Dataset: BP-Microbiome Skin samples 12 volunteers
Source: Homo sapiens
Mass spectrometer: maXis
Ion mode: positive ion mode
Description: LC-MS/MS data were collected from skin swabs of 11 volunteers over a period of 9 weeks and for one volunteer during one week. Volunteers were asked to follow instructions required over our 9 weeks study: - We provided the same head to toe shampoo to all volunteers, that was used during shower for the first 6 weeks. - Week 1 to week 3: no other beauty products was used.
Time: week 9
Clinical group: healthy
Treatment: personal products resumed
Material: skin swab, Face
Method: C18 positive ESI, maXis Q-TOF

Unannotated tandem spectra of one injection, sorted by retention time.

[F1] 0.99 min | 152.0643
>70% at m/z 152.0642	78.0503	115.0242	142.0858.
30-70% at m/z 89.0542	131.0485	134.0628	125.0038	106.9911	135.1029	111.0425.
10-30% at m/z 78.0907.

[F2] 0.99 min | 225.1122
>70% at m/z 225.1125.
30-70% at m/z 160.0309	189.0720	183.0686	200.9775	130.0469	188.1309	141.9697	174.0798	216.1037	159.9691.
10-30% at m/z 207.1338	143.9615	182.8293.

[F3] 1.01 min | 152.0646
>70% at m/z 125.0006	132.0564.
30-70% at m/z 90.0569	128.9859	141.0522	129.9766	107.0857	135.0936	129.0220	125.0229.

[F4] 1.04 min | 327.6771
>70% at m/z 225.1096.
30-70% at m/z 206.1384	110.0685	188.1296	246.1216	83.0870	213.0869	327.6780	226.1151	122.0863	207.1581.
10-30% at m/z 262.1068	306.0079	311.1517.

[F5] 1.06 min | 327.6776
>70% at m/z 225.1131.
30-70% at m/z 206.1360	327.6751	262.1004.
10-30% at m/z 215.0677	216.1010	122.0753	178.0364	268.0726	117.0888	154.8332	280.0967	285.2806	175.1253.

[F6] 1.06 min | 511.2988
>70% at m/z 260.0584	306.1633	465.1986.
30-70% at m/z 206.1367	173.1369	176.0763	175.0701	115.1160	224.9538	306.0602	219.1361	188.1303	307.1757	492.7361.

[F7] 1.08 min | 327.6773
>70% at m/z 225.1112.
10-30% at m/z 206.1364	142.0242	177.1383	318.2044	188.1397	249.1090	226.1181	283.0555	227.1086	280.1034	310.1357	246.8988	137.0788.

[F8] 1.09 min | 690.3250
>70% at m/z 485.1937.
30-70% at m/z 374.1487	262.0997	454.0636	487.1844	246.0748	508.0908	206.1366	438.0263	498.1298	290.0920	228.1180	451.2299	336.1234.

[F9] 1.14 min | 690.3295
>70% at m/z 485.1903	244.0877.
30-70% at m/z 280.1132	486.1916	450.2149	227.0816	487.2027	375.1530	297.0401	270.0543	319.1446	449.2125	214.0804	110.0706.

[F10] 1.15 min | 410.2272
>70% at m/z 206.1379.
10-30% at m/z 188.1259	206.1700	188.0700.
<10% at m/z 207.1395	130.0650	146.0610	171.1260	102.0508	205.0989	207.1024	208.1565	228.1253	323.2632.

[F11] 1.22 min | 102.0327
>70% at m/z 88.0226.
30-70% at m/z 97.0254	87.9825.
10-30% at m/z 94.0892.

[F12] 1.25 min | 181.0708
>70% at m/z 159.9682	181.0722.
30-70% at m/z 141.9567	135.0798	148.9738	140.9837	137.0810	157.9705.
10-30% at m/z 140.9601	113.9649	177.9780	160.0047	106.0616.
<10% at m/z 110.0768.

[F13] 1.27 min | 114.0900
>70% at m/z 114.0925.
30-70% at m/z 107.8709	87.0471.
10-30% at m/z 97.0606	91.0254.

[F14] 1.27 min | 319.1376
>70% at m/z 319.1359.
10-30% at m/z 126.0720	170.9648	264.1899	303.1664	107.0672	188.0729	265.1115	247.1424	136.0704	221.0264.
<10% at m/z 201.1185	79.9515.

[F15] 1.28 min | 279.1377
>70% at m/z 136.0751	95.0519.
30-70% at m/z 147.0500	144.0951	179.1015	191.0837	137.0810	117.0672	243.0840	150.0301.

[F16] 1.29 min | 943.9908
>70% at m/z 943.9951.
10-30% at m/z 226.2405	715.4374	260.1567	765.9838	740.9711	902.9888	567.0457	688.9628	767.0460	498.4977	812.3407	869.8112	840.9111.

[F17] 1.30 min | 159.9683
>70% at m/z 159.9672	97.9675.
30-70% at m/z 113.9649	141.0899	144.0020	142.9900	132.0791	131.9741	96.0000.
10-30% at m/z 143.0684	119.9453.

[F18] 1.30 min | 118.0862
>70% at m/z 118.0856.
30-70% at m/z 118.1126	117.9684.
10-30% at m/z 116.9642.

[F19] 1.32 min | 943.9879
>70% at m/z 943.9901.
30-70% at m/z 533.9661	611.9631	684.8571	529.4876	505.8567	720.9724.
10-30% at m/z 205.1073	663.5555	687.0542	810.4774	228.1191	680.3178	741.0520.

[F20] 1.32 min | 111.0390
>70% at m/z 88.0246	99.0121.
30-70% at m/z 97.0312	87.0025.
10-30% at m/z 100.0305	96.8903	98.0364	101.0710	98.0738.

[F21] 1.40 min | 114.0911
>70% at m/z 114.0914.
10-30% at m/z 114.1165	113.0689	113.0541.
<10% at m/z 114.0179.

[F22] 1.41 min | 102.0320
>70% at m/z 88.0224	79.0180.
30-70% at m/z 84.9601	97.0273.

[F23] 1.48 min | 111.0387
>70% at m/z 97.0332	88.0224	96.0113	99.0134.

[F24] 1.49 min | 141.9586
>70% at m/z 126.9641	127.0492	83.0851	125.0976	82.0141	98.0561.

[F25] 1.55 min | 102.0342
>70% at m/z 88.0228.
30-70% at m/z 99.9191	97.0135	79.0200.
10-30% at m/z 83.1159.

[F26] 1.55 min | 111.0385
>70% at m/z 99.0124.
30-70% at m/z 87.0045	96.0058.
10-30% at m/z 79.0810	79.0368	79.1075.

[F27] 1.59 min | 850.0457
>70% at m/z 807.9926.
30-70% at m/z 850.0383	349.9437	319.9438	245.9408	609.0549	583.9888	561.9866.
10-30% at m/z 453.9526	680.9190	567.9307	699.9107	268.9965	318.9702.

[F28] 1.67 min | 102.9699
>70% at m/z 99.5313.
30-70% at m/z 92.5202	88.0247	90.5253	84.9583	88.1578.
10-30% at m/z 89.0091.

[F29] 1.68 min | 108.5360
>70% at m/z 96.0058.
30-70% at m/z 87.0049	90.9476.
10-30% at m/z 99.1080.

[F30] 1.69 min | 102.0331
>70% at m/z 88.0229.
30-70% at m/z 79.0139	84.9565.
10-30% at m/z 97.0292	87.9936.

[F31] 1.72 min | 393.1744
>70% at m/z 393.1752.
30-70% at m/z 167.0367	208.2051	375.2491	139.9964	307.1284	371.9485.
10-30% at m/z 242.0961	356.2006	347.1787	195.1250	261.0392	365.1859	222.1181.

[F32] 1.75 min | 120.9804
>70% at m/z 88.0228.

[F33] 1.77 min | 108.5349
>70% at m/z 98.0127	81.0698	90.9427	87.0043.
30-70% at m/z 82.0860.

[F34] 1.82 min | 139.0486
>70% at m/z 84.9601.
30-70% at m/z 111.0794	120.9796	114.0964	97.9911	102.9678.
10-30% at m/z 116.9660.
<10% at m/z 121.0472.

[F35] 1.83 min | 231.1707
>70% at m/z 231.1672.
10-30% at m/z 116.0754	118.0845	117.0725	209.1440	185.1291	203.9388	185.1697	132.1042	138.0882	105.8917	119.0889	215.1723	184.1216.

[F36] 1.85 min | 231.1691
>70% at m/z 231.1691.
30-70% at m/z 207.1536	196.1230.
10-30% at m/z 111.0864	111.1074	169.0905	132.0984	90.0531	123.8408	127.0424	130.0603	196.9703	190.0407.
<10% at m/z 116.0669.

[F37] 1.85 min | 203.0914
>70% at m/z 203.0897.
30-70% at m/z 188.0681	186.1178	146.0608	129.0534	103.9025	143.0683	185.1129	169.0879	177.9565.
10-30% at m/z 167.1033	181.1583.

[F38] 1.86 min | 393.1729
>70% at m/z 393.1786.
30-70% at m/z 228.2271	217.1393	363.3190	300.9860	347.2195	123.0060	120.0759	304.1221	255.8713	371.2010	317.1055	294.1517	355.0420.

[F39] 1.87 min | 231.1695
>70% at m/z 231.1703.
10-30% at m/z 121.9719	143.0755	132.1041	204.9934	86.0908	179.0987	197.0736	159.9730.
<10% at m/z 185.1805.

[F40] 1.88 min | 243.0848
>70% at m/z 243.0856.
30-70% at m/z 155.0829	163.0806	225.0722	181.0522	227.0903	183.0587	223.1176	180.0470.
10-30% at m/z 184.2376.

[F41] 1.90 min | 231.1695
>70% at m/z 231.1695.
10-30% at m/z 185.1677	220.0196	227.0275	117.0671	86.1000	201.0648	218.0396.
<10% at m/z 215.0442	116.0327	181.0755	132.1020	204.0440	141.0946.

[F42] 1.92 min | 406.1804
>70% at m/z 183.1114.
30-70% at m/z 300.2058	173.1289	184.1082	130.0650	211.1065	205.0589	326.1430	388.1719	156.0723	169.2070	397.6625	259.1156	267.1050.

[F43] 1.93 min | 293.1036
>70% at m/z 160.0572	132.0690	182.0791.
30-70% at m/z 188.0716	293.1027	112.0776	135.0427	228.0260	167.8160.
10-30% at m/z 250.9318	144.0736	166.0874	75.0518	136.0715.

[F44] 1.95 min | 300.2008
>70% at m/z 283.1765.
30-70% at m/z 133.0862	177.1134	300.1979	89.0579	284.1778	239.1388	186.8098	281.0485	187.1088	221.1118	217.1949.
10-30% at m/z 102.0868	282.1494.

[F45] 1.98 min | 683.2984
>70% at m/z 683.2943.
10-30% at m/z 412.1906	221.1060	282.0927	522.1122	656.0034	433.0432	509.2334	293.0891	83.0199	679.6024	353.1979	633.3066	299.1266.

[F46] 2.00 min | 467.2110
>70% at m/z 467.2112.
30-70% at m/z 403.4911	347.1160	242.1673.
10-30% at m/z 102.0507	267.1057	265.0654	174.0928	147.0765	223.9648	229.1230	420.2368	223.0874	380.1787.

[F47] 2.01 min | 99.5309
>70% at m/z 87.0025.

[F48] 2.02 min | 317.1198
>70% at m/z 317.1192.
30-70% at m/z 105.0323	180.0738	139.0430	136.0704	148.0618	173.1263.
10-30% at m/z 182.0478	265.0790	197.1294	228.0771	191.0753	102.0889	300.1487.

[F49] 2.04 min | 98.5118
>70% at m/z 88.0273	80.0137	90.9477.
10-30% at m/z 80.0973.

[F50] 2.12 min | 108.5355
>70% at m/z 97.0272	87.0043.
30-70% at m/z 99.9886	106.0779.

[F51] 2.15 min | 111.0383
>70% at m/z 99.0121	95.9260.
30-70% at m/z 90.0097	97.0312	87.0006.
10-30% at m/z 98.9083	103.0512.

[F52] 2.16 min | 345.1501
>70% at m/z 345.1519	185.0807.
30-70% at m/z 163.0725.
10-30% at m/z 219.0709	329.2229	129.9560	343.2046	236.0989	243.1735	186.0905	115.0837	123.1118	153.0537	286.1436.

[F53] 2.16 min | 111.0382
>70% at m/z 96.0077.
30-70% at m/z 99.0132	99.9469	106.0369	86.9987	79.0138.
<10% at m/z 77.8887.

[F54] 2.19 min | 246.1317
>70% at m/z 132.0316.
30-70% at m/z 229.0565	200.1297.
10-30% at m/z 246.1300	86.0999	133.0196	230.1439	227.1350	133.9061	169.1240	181.1207	205.0102	187.0951	201.1011.

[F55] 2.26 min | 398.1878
>70% at m/z 398.1915.
30-70% at m/z 363.1496	185.0864	197.1014	227.9478	195.0818	305.1421	395.7735	167.0726	183.1087	347.1676	279.1753	287.0186	345.1299.

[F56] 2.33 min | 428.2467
>70% at m/z 411.2239.
30-70% at m/z 412.2198	199.0976.
10-30% at m/z 261.1271	374.9064	167.1163	225.0818	365.2618	428.2469	133.0867	204.2172	228.1101	304.9896	177.1064.

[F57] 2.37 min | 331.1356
>70% at m/z 331.1377.
10-30% at m/z 149.0594.
<10% at m/z 149.0751	167.0699	156.0770	315.1225	305.0726	85.0407	291.8581	188.0650	239.0311	240.1635	129.1053	121.0777.

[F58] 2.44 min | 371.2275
>70% at m/z 371.2247.
30-70% at m/z 89.0586	133.0849	177.1087.
10-30% at m/z 221.1371	129.1077	310.1807	327.2032	147.0523	132.9601	350.2451	120.0802	90.0663	335.1615.

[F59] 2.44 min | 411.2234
>70% at m/z 411.2245	409.1848.
30-70% at m/z 251.0986	155.0775	335.7659	320.0896	113.0696	375.0910	271.0251	278.1600	287.1467	327.1057	190.0873	99.0408.

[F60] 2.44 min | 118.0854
>70% at m/z 118.0850.
30-70% at m/z 96.0058.
